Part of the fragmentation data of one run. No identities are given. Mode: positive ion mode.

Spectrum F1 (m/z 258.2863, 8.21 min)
msms:
- [256.264, 999]
- [256.303, 238]
- [190.948, 209]
- [209.840, 193]
- [165.099, 181]
- [217.195, 181]
- [243.036, 181]
- [144.134, 173]
- [132.979, 169]
- [120.988, 165]
- [123.123, 165]
- [196.095, 165]
- [251.126, 165]
- [177.168, 161]
- [178.987, 161]
- [133.096, 153]
- [113.131, 149]
- [167.146, 149]

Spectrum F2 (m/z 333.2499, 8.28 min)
msms:
- [331.221, 999]
- [313.272, 268]
- [167.095, 173]
- [220.938, 146]
- [117.060, 140]
- [109.103, 131]
- [254.084, 128]
- [327.726, 122]
- [331.162, 119]
- [275.124, 116]
- [258.276, 113]
- [283.198, 113]
- [257.244, 110]
- [281.242, 107]
- [309.895, 107]

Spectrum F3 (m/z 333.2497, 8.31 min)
msms:
- [331.224, 999]
- [313.278, 440]
- [239.234, 406]
- [221.226, 347]
- [111.091, 275]
- [331.134, 237]
- [241.234, 216]
- [303.224, 216]
- [193.965, 207]
- [303.894, 203]
- [132.090, 195]
- [251.125, 186]
- [124.118, 182]
- [257.243, 182]
- [220.930, 178]
- [167.130, 174]
- [247.108, 174]
- [291.229, 174]

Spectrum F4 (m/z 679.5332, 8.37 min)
msms:
- [351.251, 999]
- [221.116, 453]
- [352.253, 190]
- [222.114, 172]
- [353.257, 135]
- [677.475, 114]
- [177.128, 89]
- [249.143, 83]
- [677.428, 76]
- [334.247, 72]
- [136.128, 67]
- [351.183, 62]
- [307.147, 55]
- [344.200, 55]
- [677.372, 54]
- [300.927, 53]
- [433.245, 53]
- [333.247, 50]

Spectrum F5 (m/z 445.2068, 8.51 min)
msms:
- [308.897, 999]
- [226.952, 935]
- [443.337, 909]
- [368.387, 627]
- [187.078, 576]
- [350.685, 576]
- [248.173, 551]
- [111.042, 538]
- [419.193, 538]
- [109.063, 525]
- [241.112, 525]
- [243.940, 525]
- [248.069, 525]
- [435.228, 525]
- [195.095, 512]
- [390.059, 512]
- [158.955, 500]
- [248.891, 487]

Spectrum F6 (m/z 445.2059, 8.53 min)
msms:
- [443.246, 999]
- [226.948, 880]
- [442.203, 852]
- [306.896, 799]
- [443.333, 733]
- [191.195, 653]
- [217.993, 613]
- [205.164, 599]
- [393.827, 599]
- [157.099, 586]
- [373.201, 573]
- [397.834, 573]
- [400.984, 573]
- [443.175, 573]
- [116.037, 546]
- [333.245, 533]
- [243.941, 520]
- [158.963, 506]

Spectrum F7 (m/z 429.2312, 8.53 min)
msms:
- [311.294, 999]
- [226.951, 932]
- [427.313, 800]
- [121.104, 586]
- [107.083, 546]
- [249.165, 546]
- [289.913, 546]
- [313.091, 506]
- [283.124, 466]
- [158.964, 439]
- [427.250, 346]

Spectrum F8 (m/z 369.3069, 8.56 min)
msms:
- [313.192, 999]
- [250.010, 922]
- [324.248, 922]
- [142.946, 884]
- [317.186, 884]
- [184.088, 864]
- [123.116, 845]
- [195.065, 807]
- [295.159, 768]
- [367.242, 768]
- [174.134, 749]
- [232.907, 730]
- [311.807, 730]
- [204.016, 711]
- [243.017, 711]
- [307.862, 711]
- [331.307, 691]
- [338.178, 691]

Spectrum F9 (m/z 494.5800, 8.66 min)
msms:
- [226.956, 999]
- [288.927, 647]
- [242.285, 592]
- [356.912, 472]
- [384.158, 462]
- [261.127, 435]
- [237.099, 388]
- [435.901, 388]
- [478.512, 388]
- [177.116, 379]
- [384.853, 379]
- [422.198, 370]
- [465.381, 370]
- [491.248, 370]
- [350.912, 361]
- [157.101, 352]
- [181.046, 352]
- [265.102, 352]

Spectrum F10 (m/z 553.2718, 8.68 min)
msms:
- [226.949, 999]
- [254.144, 726]
- [419.175, 704]
- [169.107, 647]
- [288.923, 579]
- [164.080, 522]
- [273.970, 500]
- [330.923, 488]
- [551.624, 488]
- [301.135, 477]
- [386.244, 477]
- [309.082, 454]
- [409.212, 454]
- [407.186, 443]
- [518.318, 443]
- [161.088, 431]
- [355.194, 431]
- [403.951, 420]

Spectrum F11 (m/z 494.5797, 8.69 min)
msms:
- [226.953, 999]
- [288.923, 619]
- [267.137, 500]
- [297.231, 467]
- [314.251, 445]
- [379.220, 445]
- [213.160, 434]
- [429.191, 434]
- [457.373, 434]
- [165.122, 413]
- [270.322, 391]
- [294.947, 391]
- [299.197, 391]
- [311.867, 391]
- [220.135, 380]

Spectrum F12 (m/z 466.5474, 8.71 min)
msms:
- [330.242, 999]
- [186.064, 980]
- [446.293, 960]
- [210.122, 941]
- [429.740, 941]
- [158.963, 922]
- [239.108, 922]
- [349.854, 902]
- [211.214, 864]
- [317.108, 845]
- [390.000, 845]
- [159.081, 787]
- [226.952, 787]
- [338.211, 787]
- [221.113, 749]
- [397.973, 749]
- [371.281, 711]
- [397.147, 711]

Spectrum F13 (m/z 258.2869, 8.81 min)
msms:
- [256.261, 999]
- [201.129, 372]
- [179.002, 351]
- [216.988, 351]
- [188.982, 344]
- [206.090, 344]
- [120.989, 337]
- [236.182, 337]
- [128.951, 331]
- [131.004, 310]
- [118.062, 296]
- [133.040, 296]
- [222.129, 296]
- [232.930, 296]
- [201.191, 276]
- [219.104, 276]
- [150.049, 269]
- [103.075, 262]

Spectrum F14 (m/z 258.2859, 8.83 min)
msms:
- [256.304, 999]
- [113.138, 889]
- [256.264, 725]
- [208.137, 684]
- [230.015, 657]
- [161.138, 629]
- [207.178, 602]
- [165.150, 588]
- [97.099, 575]
- [119.047, 575]
- [186.937, 575]
- [188.978, 561]
- [255.774, 561]
- [214.084, 534]
- [122.054, 520]
- [123.118, 506]
- [156.110, 506]
- [176.109, 479]

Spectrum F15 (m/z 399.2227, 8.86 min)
msms:
- [258.157, 999]
- [343.228, 690]
- [287.156, 518]
- [294.266, 509]
- [222.156, 490]
- [131.158, 463]
- [184.896, 445]
- [295.131, 445]
- [354.339, 418]
- [397.186, 418]
- [99.048, 390]
- [261.153, 381]
- [286.156, 381]
- [296.288, 381]
- [397.349, 381]
- [383.249, 372]
- [156.138, 363]
- [229.104, 363]

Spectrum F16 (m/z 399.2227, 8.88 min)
msms:
- [343.216, 999]
- [258.159, 937]
- [156.145, 707]
- [216.029, 707]
- [197.138, 691]
- [397.195, 661]
- [287.329, 630]
- [330.162, 630]
- [381.222, 630]
- [280.265, 615]
- [331.187, 615]
- [334.964, 599]
- [343.683, 599]
- [270.220, 584]
- [328.061, 584]
- [397.296, 584]
- [159.078, 568]
- [303.935, 568]

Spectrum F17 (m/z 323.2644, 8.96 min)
msms:
- [202.251, 999]
- [217.112, 649]
- [285.284, 649]
- [221.190, 599]
- [321.274, 450]

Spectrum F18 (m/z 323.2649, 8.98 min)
msms:
- [234.921, 999]
- [230.923, 870]
- [149.041, 725]
- [312.203, 709]
- [309.679, 677]
- [281.885, 661]
- [321.249, 661]
- [243.087, 645]
- [285.270, 645]
- [145.100, 628]
- [287.267, 580]
- [107.963, 564]
- [247.125, 564]
- [321.171, 516]
- [321.140, 467]

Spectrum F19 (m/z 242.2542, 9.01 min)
msms:
- [107.966, 999]
- [109.098, 534]
- [220.906, 523]
- [226.176, 511]
- [207.143, 488]
- [133.087, 476]
- [217.040, 476]
- [219.040, 476]
- [224.243, 453]
- [133.105, 430]
- [203.104, 430]
- [218.990, 430]
- [161.050, 407]
- [173.129, 407]
- [175.956, 407]
- [202.124, 407]
- [240.156, 395]

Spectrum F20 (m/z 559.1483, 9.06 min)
msms:
- [424.889, 999]
- [288.917, 701]
- [488.328, 649]
- [283.195, 636]
- [555.330, 597]
- [556.294, 584]
- [340.959, 571]
- [369.080, 571]
- [526.822, 571]
- [533.008, 571]
- [433.350, 558]
- [499.324, 558]
- [555.250, 558]
- [303.187, 545]
- [525.334, 545]
- [533.237, 545]
- [557.438, 545]
- [135.048, 519]

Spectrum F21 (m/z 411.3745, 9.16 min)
msms:
- [221.173, 999]
- [250.175, 979]
- [145.098, 851]
- [409.205, 821]
- [251.175, 752]
- [157.099, 663]
- [250.136, 643]
- [149.101, 554]
- [153.074, 534]
- [249.196, 524]
- [265.981, 515]
- [283.178, 515]
- [175.113, 505]
- [178.126, 475]
- [267.176, 475]
- [379.367, 465]
- [135.060, 455]
- [236.156, 455]

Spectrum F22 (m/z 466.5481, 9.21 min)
msms:
- [464.307, 999]
- [205.956, 701]
- [369.243, 666]
- [58.070, 571]
- [242.288, 571]
- [243.290, 547]
- [460.788, 511]
- [432.376, 487]
- [333.840, 452]
- [270.311, 440]
- [464.457, 440]
- [364.193, 428]
- [123.087, 416]
- [463.091, 297]

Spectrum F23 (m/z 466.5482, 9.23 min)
msms:
- [270.311, 999]
- [158.962, 835]
- [355.089, 821]
- [322.232, 766]
- [331.998, 712]
- [248.938, 684]
- [434.696, 670]
- [373.850, 657]
- [135.050, 616]
- [239.141, 602]
- [242.287, 588]
- [276.853, 588]
- [281.148, 588]
- [335.292, 574]
- [444.146, 574]
- [234.293, 561]
- [400.799, 561]
- [459.294, 561]

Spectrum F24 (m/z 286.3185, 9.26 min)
msms:
- [284.294, 999]

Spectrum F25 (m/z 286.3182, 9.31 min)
msms:
- [284.293, 999]
- [268.302, 32]

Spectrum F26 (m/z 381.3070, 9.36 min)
msms:
- [158.963, 999]
- [314.212, 895]
- [109.055, 620]
- [304.672, 574]
- [362.387, 528]
- [106.949, 505]
- [226.946, 505]
- [176.149, 494]
- [301.899, 482]
- [189.167, 471]
- [186.137, 459]
- [243.141, 436]
- [371.054, 436]
- [378.232, 436]
- [184.882, 425]
- [278.893, 425]
- [180.955, 413]
- [309.979, 413]

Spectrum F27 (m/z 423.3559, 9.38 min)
msms:
- [121.106, 999]
- [308.995, 817]
- [421.254, 787]
- [105.072, 772]
- [341.285, 696]
- [421.224, 681]
- [175.147, 651]
- [420.780, 651]
- [151.110, 621]
- [299.166, 606]
- [380.938, 606]
- [384.853, 606]
- [268.055, 590]
- [289.137, 575]
- [405.092, 545]
- [375.207, 530]
- [407.402, 530]

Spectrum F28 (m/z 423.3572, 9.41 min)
msms:
- [370.249, 999]
- [288.920, 210]
- [177.162, 159]
- [421.310, 138]
- [371.242, 134]
- [421.269, 128]
- [407.353, 117]
- [169.110, 115]
- [203.192, 115]
- [203.130, 111]
- [299.173, 107]
- [127.117, 99]
- [205.195, 93]
- [412.229, 93]
- [315.229, 91]
- [191.184, 89]
- [325.263, 89]
- [184.890, 86]

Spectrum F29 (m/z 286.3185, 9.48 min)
msms:
- [284.295, 999]
- [268.293, 394]
- [139.115, 231]
- [220.939, 231]
- [265.134, 231]
- [269.318, 231]
- [158.156, 226]
- [270.292, 221]

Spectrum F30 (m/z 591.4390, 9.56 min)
msms:
- [249.108, 999]
- [277.141, 711]
- [589.398, 415]
- [432.355, 389]
- [431.348, 318]
- [250.107, 284]
- [349.161, 243]
- [221.149, 228]
- [149.056, 224]
- [557.420, 217]
- [388.864, 213]
- [111.118, 198]
- [111.089, 187]
- [467.324, 187]
- [130.162, 180]
- [197.928, 180]
- [419.255, 176]
- [556.348, 172]

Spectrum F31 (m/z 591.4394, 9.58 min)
msms:
- [249.109, 999]
- [149.057, 426]
- [431.349, 405]
- [250.114, 226]
- [189.087, 214]
- [349.165, 174]
- [278.151, 111]
- [252.882, 106]
- [433.347, 102]
- [557.412, 90]
- [254.284, 79]
- [269.031, 77]
- [275.276, 73]
- [456.843, 73]
- [589.414, 71]
- [311.270, 70]
- [589.895, 70]
- [165.058, 67]

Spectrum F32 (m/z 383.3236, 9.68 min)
msms:
- [381.301, 999]
- [146.119, 383]
- [165.960, 376]
- [149.030, 361]
- [381.394, 340]
- [122.056, 326]
- [250.149, 326]
- [107.967, 319]
- [157.174, 319]
- [260.903, 312]
- [165.125, 305]
- [341.860, 305]
- [147.944, 290]
- [334.776, 290]
- [244.976, 283]
- [279.729, 283]
- [379.387, 283]
- [271.112, 276]

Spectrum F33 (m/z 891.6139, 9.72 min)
msms:
- [465.277, 999]
- [466.280, 268]
- [408.207, 148]
- [466.534, 97]
- [467.272, 97]
- [410.214, 79]
- [409.205, 75]
- [298.162, 65]
- [280.888, 64]
- [320.866, 62]
- [226.951, 60]
- [217.074, 57]
- [406.969, 55]
- [609.423, 55]
- [206.875, 54]
- [411.207, 52]
- [654.793, 52]
- [248.895, 51]

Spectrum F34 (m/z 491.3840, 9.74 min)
msms:
- [149.057, 999]
- [242.282, 753]
- [249.111, 546]
- [457.354, 513]
- [489.338, 486]
- [270.316, 400]
- [392.237, 393]
- [488.834, 393]
- [249.209, 360]
- [279.170, 360]
- [150.063, 346]
- [320.182, 340]
- [314.096, 306]
- [453.775, 293]
- [160.089, 280]
- [489.305, 280]
- [153.123, 266]
- [162.099, 266]

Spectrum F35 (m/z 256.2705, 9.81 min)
msms:
- [70.880, 999]
- [196.209, 974]
- [197.080, 877]

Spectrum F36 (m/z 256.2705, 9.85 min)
msms:
- [155.186, 999]
- [174.014, 874]
- [189.208, 838]
- [140.077, 821]
- [247.916, 821]
- [139.112, 784]
- [210.183, 784]
- [223.134, 749]
- [151.892, 695]
- [214.140, 695]
- [111.122, 660]
- [254.214, 660]
- [212.138, 624]

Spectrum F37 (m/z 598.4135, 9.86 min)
msms:
- [226.950, 999]
- [235.136, 922]
- [362.935, 860]
- [402.784, 799]
- [595.940, 783]
- [320.175, 768]
- [587.436, 753]
- [398.828, 722]
- [260.748, 707]
- [421.238, 676]
- [236.245, 661]
- [559.573, 645]
- [364.209, 630]
- [437.262, 630]
- [221.111, 614]
- [333.166, 614]
- [492.578, 614]
- [566.914, 614]

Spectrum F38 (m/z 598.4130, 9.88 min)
msms:
- [226.953, 999]
- [158.967, 716]
- [595.372, 619]
- [595.917, 604]
- [596.847, 425]
- [461.265, 403]
- [579.539, 395]
- [430.922, 380]
- [596.598, 380]
- [158.104, 365]
- [362.957, 365]
- [587.929, 365]
- [561.888, 350]
- [336.757, 343]
- [221.164, 336]
- [596.421, 336]
- [352.855, 321]
- [306.897, 313]

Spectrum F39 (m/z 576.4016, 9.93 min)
msms:
- [233.114, 999]
- [573.395, 576]
- [158.961, 546]
- [254.144, 530]
- [459.339, 522]
- [362.925, 492]
- [574.413, 438]
- [251.085, 415]
- [544.307, 415]
- [444.875, 407]
- [542.314, 400]
- [540.352, 384]
- [144.074, 376]
- [252.108, 376]
- [307.287, 376]
- [220.147, 369]
- [374.876, 369]
- [414.784, 369]

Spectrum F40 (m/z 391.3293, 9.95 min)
msms:
- [149.056, 999]
- [150.061, 134]
- [191.106, 86]
- [373.310, 81]
- [349.271, 63]
- [173.093, 52]
- [177.104, 49]
- [252.990, 48]
- [291.165, 48]
- [350.818, 48]
- [389.193, 42]
- [221.937, 41]
- [252.880, 41]
- [249.155, 40]
- [144.986, 39]
- [195.182, 39]
- [387.297, 38]
- [389.271, 38]

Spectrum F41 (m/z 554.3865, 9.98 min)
msms:
- [373.289, 999]
- [127.025, 911]
- [331.183, 894]
- [286.308, 841]
- [166.085, 806]
- [144.074, 788]
- [543.875, 771]
- [163.072, 718]
- [446.898, 718]
- [470.784, 701]
- [405.292, 683]
- [519.346, 683]
- [544.876, 666]
- [551.653, 666]
- [492.550, 648]
- [173.132, 631]
- [456.250, 631]
- [551.783, 631]

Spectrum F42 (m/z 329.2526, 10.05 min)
msms:
- [267.265, 999]
- [97.101, 983]
- [260.783, 870]
- [107.086, 822]
- [191.055, 822]
- [219.215, 773]
- [285.271, 757]
- [286.280, 757]
- [287.311, 757]
- [288.285, 757]
- [158.962, 725]
- [162.909, 693]
- [286.311, 693]
- [308.866, 677]
- [90.977, 645]
- [176.118, 645]
- [220.005, 645]
- [106.951, 628]

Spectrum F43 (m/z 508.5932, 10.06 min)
msms:
- [287.805, 999]
- [506.599, 980]
- [386.393, 924]
- [471.926, 924]
- [137.062, 848]
- [165.050, 829]
- [342.188, 811]
- [285.295, 754]
- [306.896, 754]
- [493.571, 754]
- [233.153, 735]
- [499.345, 735]
- [350.179, 716]
- [389.172, 716]
- [284.294, 697]
- [321.258, 697]
- [481.268, 679]
- [496.077, 660]

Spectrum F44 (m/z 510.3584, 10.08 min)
msms:
- [508.581, 999]
- [499.848, 127]
- [507.368, 121]
- [172.118, 106]
- [508.359, 102]
- [473.099, 101]
- [177.118, 98]
- [508.413, 95]
- [270.312, 90]
- [508.285, 90]
- [465.231, 89]
- [442.872, 87]
- [444.735, 80]
- [109.067, 78]
- [166.093, 78]
- [254.282, 78]
- [226.953, 75]
- [373.694, 75]

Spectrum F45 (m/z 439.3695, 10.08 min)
msms:
- [191.187, 999]
- [329.243, 848]
- [301.212, 660]
- [173.135, 632]
- [177.123, 584]
- [135.083, 566]
- [215.187, 537]
- [220.147, 528]
- [422.343, 518]
- [109.103, 509]
- [287.236, 509]
- [107.085, 490]
- [149.089, 462]
- [149.133, 462]
- [240.162, 452]
- [173.104, 433]
- [327.258, 433]
- [344.293, 433]

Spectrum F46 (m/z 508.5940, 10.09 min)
msms:
- [210.114, 999]
- [250.256, 999]
- [506.574, 893]
- [226.951, 833]
- [465.347, 757]
- [319.783, 741]
- [378.813, 727]
- [373.740, 696]
- [158.963, 666]
- [303.915, 636]
- [505.364, 620]
- [233.111, 590]
- [474.312, 590]
- [147.112, 545]
- [174.111, 545]
- [212.246, 545]
- [256.258, 545]
- [256.290, 545]

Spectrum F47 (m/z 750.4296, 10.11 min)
msms:
- [709.379, 999]
- [711.379, 478]
- [710.383, 413]
- [712.386, 386]
- [746.836, 131]
- [653.340, 110]
- [747.853, 110]
- [242.927, 86]
- [227.958, 77]
- [311.923, 75]
- [477.328, 74]
- [533.080, 74]
- [617.734, 72]
- [632.439, 68]
- [616.226, 66]
- [308.855, 65]
- [709.202, 65]
- [711.317, 65]

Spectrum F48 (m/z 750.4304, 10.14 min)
msms:
- [709.375, 999]
- [711.382, 748]
- [710.389, 452]
- [712.382, 372]
- [226.950, 182]
- [653.314, 151]
- [165.088, 115]
- [746.850, 112]
- [632.448, 97]
- [495.575, 95]
- [681.168, 95]
- [362.931, 93]
- [185.131, 91]
- [686.438, 89]
- [246.116, 87]
- [313.154, 87]
- [158.957, 82]
- [747.796, 82]

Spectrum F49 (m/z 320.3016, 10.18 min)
msms:
- [184.887, 999]
- [318.241, 730]
- [317.115, 554]
- [252.874, 495]
- [105.072, 428]
- [123.081, 411]
- [289.262, 386]
- [245.143, 378]
- [306.683, 353]
- [318.178, 353]
- [141.056, 344]
- [291.188, 344]
- [117.959, 294]
- [237.175, 294]
- [253.116, 294]
- [253.877, 277]

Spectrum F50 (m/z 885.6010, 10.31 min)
msms:
- [495.297, 999]
- [413.264, 414]
- [496.300, 387]
- [494.563, 264]
- [495.566, 116]
- [414.267, 99]
- [497.303, 90]
- [301.137, 44]
- [189.016, 43]
- [498.310, 43]

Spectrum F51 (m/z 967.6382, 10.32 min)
msms:
- [495.298, 999]
- [494.563, 659]
- [496.302, 414]
- [495.567, 355]
- [497.306, 97]
- [495.960, 61]
- [496.569, 58]
- [413.263, 55]
- [362.937, 54]
- [513.301, 53]
- [686.795, 47]
- [495.431, 46]
- [498.302, 46]
- [216.921, 45]
- [489.888, 43]
- [494.459, 42]
- [387.174, 40]
- [407.309, 40]

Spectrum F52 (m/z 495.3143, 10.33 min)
msms:
- [226.950, 999]
- [242.281, 720]
- [308.797, 451]
- [398.153, 371]
- [158.961, 354]
- [415.256, 349]
- [487.819, 285]
- [270.318, 263]
- [188.832, 252]
- [278.875, 252]
- [359.093, 252]
- [339.678, 247]
- [450.112, 242]
- [271.319, 236]
- [480.501, 231]
- [489.812, 231]
- [414.895, 226]
- [493.523, 226]

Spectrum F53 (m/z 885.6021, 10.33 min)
msms:
- [495.297, 999]
- [494.564, 541]
- [413.261, 415]
- [496.301, 274]
- [495.564, 237]
- [497.305, 75]
- [414.268, 53]
- [301.141, 48]
- [226.951, 45]
- [496.571, 35]
- [362.922, 33]
- [415.277, 32]

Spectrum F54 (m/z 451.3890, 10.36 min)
msms:
- [413.264, 999]
- [449.281, 213]
- [414.268, 205]
- [386.169, 170]
- [449.448, 158]
- [371.262, 154]
- [449.355, 154]
- [201.138, 150]
- [302.141, 150]
- [375.326, 150]
- [400.912, 150]
- [320.866, 146]
- [337.172, 142]

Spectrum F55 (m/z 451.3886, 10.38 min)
msms:
- [413.266, 999]
- [414.262, 281]
- [170.022, 130]
- [320.853, 130]
- [413.151, 127]
- [184.891, 124]
- [261.018, 119]
- [407.342, 116]
- [252.123, 113]
- [193.954, 111]
- [239.080, 111]
- [343.746, 111]
- [422.222, 111]
- [441.504, 111]
- [448.393, 111]
- [392.816, 108]
- [207.118, 105]
- [329.338, 105]

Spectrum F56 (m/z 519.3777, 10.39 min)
msms:
- [451.373, 999]
- [270.313, 342]
- [452.387, 173]
- [519.380, 139]
- [362.137, 136]
- [202.102, 127]
- [233.159, 127]
- [235.007, 125]
- [280.895, 125]
- [489.665, 125]
- [481.363, 122]
- [474.308, 119]
- [423.262, 116]
- [235.151, 108]
- [445.318, 108]
- [517.371, 108]
- [238.075, 105]
- [429.752, 105]

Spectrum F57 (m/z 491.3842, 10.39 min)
msms:
- [270.318, 999]
- [488.826, 536]
- [449.342, 463]
- [184.885, 423]
- [491.379, 417]
- [489.334, 377]
- [361.210, 344]
- [392.307, 331]
- [220.087, 318]
- [318.798, 318]
- [388.108, 304]
- [354.902, 298]
- [397.980, 298]
- [177.123, 291]
- [220.147, 291]
- [427.210, 291]
- [488.352, 284]
- [311.305, 278]

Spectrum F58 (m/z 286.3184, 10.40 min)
msms:
- [284.294, 999]
- [219.987, 40]
- [268.299, 39]

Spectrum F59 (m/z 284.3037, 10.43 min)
msms:
- [266.285, 999]
- [267.286, 371]

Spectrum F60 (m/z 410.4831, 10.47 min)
msms:
- [301.148, 999]
- [407.266, 531]
- [394.419, 427]
- [371.162, 385]
- [179.110, 375]
- [408.314, 375]
- [407.310, 271]

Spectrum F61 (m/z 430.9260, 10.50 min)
msms:
- [226.952, 999]
- [158.964, 219]
- [429.307, 106]
- [294.941, 65]
- [429.232, 62]
- [428.285, 59]
- [227.952, 50]
- [252.872, 50]
- [320.865, 49]
- [127.111, 44]
- [156.989, 39]
- [293.884, 39]
- [262.992, 39]
- [135.083, 38]
- [371.162, 36]
- [415.379, 36]
- [99.080, 35]
- [149.134, 33]

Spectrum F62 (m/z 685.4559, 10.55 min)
msms:
- [226.950, 999]
- [158.963, 471]
- [362.927, 426]
- [510.814, 312]
- [515.888, 295]
- [383.336, 272]
- [271.085, 261]
- [305.176, 261]
- [399.268, 261]
- [480.888, 250]
- [623.084, 244]
- [682.570, 244]
- [191.923, 238]
- [281.135, 238]
- [499.419, 238]
- [665.465, 238]
- [245.153, 233]
- [348.326, 227]

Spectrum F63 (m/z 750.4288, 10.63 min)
msms:
- [709.380, 999]
- [711.381, 502]
- [710.381, 341]
- [712.381, 205]
- [750.419, 107]
- [746.851, 86]
- [226.951, 68]
- [713.385, 50]
- [326.873, 44]
- [746.904, 44]
- [158.960, 41]
- [221.116, 41]
- [693.362, 39]
- [362.925, 37]
- [601.376, 37]
- [747.856, 35]
- [219.076, 31]
- [748.846, 31]

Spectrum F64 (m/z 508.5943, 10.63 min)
msms:
- [158.964, 999]
- [284.294, 902]
- [506.566, 818]
- [306.898, 794]
- [413.258, 758]
- [441.298, 758]
- [442.296, 626]
- [271.324, 613]
- [420.710, 590]
- [358.348, 577]
- [226.952, 565]
- [395.819, 541]
- [439.294, 529]
- [254.077, 505]
- [492.552, 481]
- [216.913, 469]
- [392.228, 469]
- [469.270, 457]

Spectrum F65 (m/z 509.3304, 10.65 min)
msms:
- [226.950, 999]
- [441.296, 836]
- [256.266, 306]
- [504.811, 306]
- [306.892, 300]
- [504.778, 273]
- [477.779, 268]
- [506.565, 268]
- [257.272, 262]
- [421.336, 262]
- [155.049, 257]
- [471.788, 257]
- [286.189, 251]
- [507.315, 251]
- [179.019, 246]
- [463.308, 246]
- [472.257, 246]
- [238.901, 240]

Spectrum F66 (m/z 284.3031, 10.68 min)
msms:
- [266.281, 999]
- [156.167, 827]
- [227.832, 796]
- [261.891, 781]
- [232.801, 562]
- [98.953, 546]
- [265.273, 546]
- [268.293, 546]

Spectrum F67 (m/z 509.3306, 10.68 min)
msms:
- [441.305, 999]
- [306.892, 969]
- [164.019, 852]
- [371.162, 837]
- [453.830, 837]
- [475.786, 837]
- [507.560, 720]
- [270.312, 675]
- [138.100, 661]
- [506.366, 661]
- [256.258, 646]
- [309.895, 646]
- [471.092, 646]
- [187.084, 632]
- [98.060, 602]
- [386.283, 587]
- [136.105, 558]
- [451.796, 558]

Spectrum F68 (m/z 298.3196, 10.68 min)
msms:
- [252.869, 999]
- [296.304, 985]
- [247.241, 928]
- [135.118, 828]
- [266.256, 828]
- [269.916, 799]
- [248.249, 756]
- [151.149, 685]
- [159.958, 670]
- [191.180, 670]
- [122.107, 642]
- [167.146, 628]
- [179.168, 614]
- [206.194, 600]
- [111.078, 585]
- [215.891, 585]
- [265.257, 571]
- [149.132, 556]

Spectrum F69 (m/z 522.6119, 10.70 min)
msms:
- [520.586, 999]
- [320.864, 487]
- [252.880, 393]
- [388.851, 384]
- [349.323, 278]
- [271.319, 269]
- [306.894, 269]
- [270.314, 248]
- [389.846, 235]
- [292.301, 218]
- [478.395, 218]
- [519.353, 218]
- [506.591, 213]
- [328.852, 209]
- [407.845, 209]
- [314.753, 201]
- [433.760, 196]
- [519.602, 196]

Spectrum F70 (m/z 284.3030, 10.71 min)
msms:
- [212.878, 999]
- [282.291, 999]
- [125.099, 883]
- [262.177, 864]
- [220.008, 845]
- [139.129, 807]
- [98.967, 788]
- [187.109, 768]
- [282.241, 711]
- [163.113, 691]
- [268.303, 672]

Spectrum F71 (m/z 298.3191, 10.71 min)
msms:
- [265.251, 999]
- [247.244, 989]
- [157.174, 367]
- [167.150, 269]
- [268.274, 269]
- [252.880, 264]
- [66.003, 238]
- [215.001, 233]
- [93.068, 228]
- [111.114, 228]
- [121.097, 228]
- [291.175, 222]
- [135.114, 217]
- [163.148, 217]
- [248.245, 217]
- [266.257, 217]
- [97.105, 212]
- [109.103, 212]

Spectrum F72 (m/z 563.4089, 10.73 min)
msms:
- [227.009, 999]
- [431.020, 588]
- [159.002, 557]
- [363.013, 541]
- [295.007, 321]
- [561.521, 287]
- [560.565, 272]
- [525.460, 207]
- [561.701, 135]
- [519.671, 132]
- [560.683, 132]
- [330.919, 117]
- [498.931, 112]
- [524.452, 112]
- [499.029, 108]
- [426.235, 106]
- [453.803, 106]
- [228.022, 103]

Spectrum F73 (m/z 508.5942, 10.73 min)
msms:
- [306.969, 999]
- [441.401, 895]
- [442.412, 802]
- [451.402, 616]
- [109.127, 604]
- [413.348, 581]
- [227.004, 558]
- [229.012, 523]
- [475.423, 523]
- [371.251, 476]
- [216.942, 465]
- [319.297, 453]
- [219.152, 430]
- [272.045, 430]
- [366.808, 430]
- [308.968, 418]
- [439.262, 418]
- [505.504, 418]

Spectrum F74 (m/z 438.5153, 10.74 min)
msms:
- [224.244, 999]
- [371.248, 999]
- [230.097, 775]
- [195.131, 724]
- [163.116, 689]
- [372.245, 689]
- [253.935, 654]
- [301.930, 654]
- [145.095, 637]
- [300.893, 603]

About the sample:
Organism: Cyanobacteria
Acquired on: maXis
Preparation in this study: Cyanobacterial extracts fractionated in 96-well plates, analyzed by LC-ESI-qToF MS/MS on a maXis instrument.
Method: LC-ESI-qToF MS/MS, maXis
Dataset: Cyanobacteria
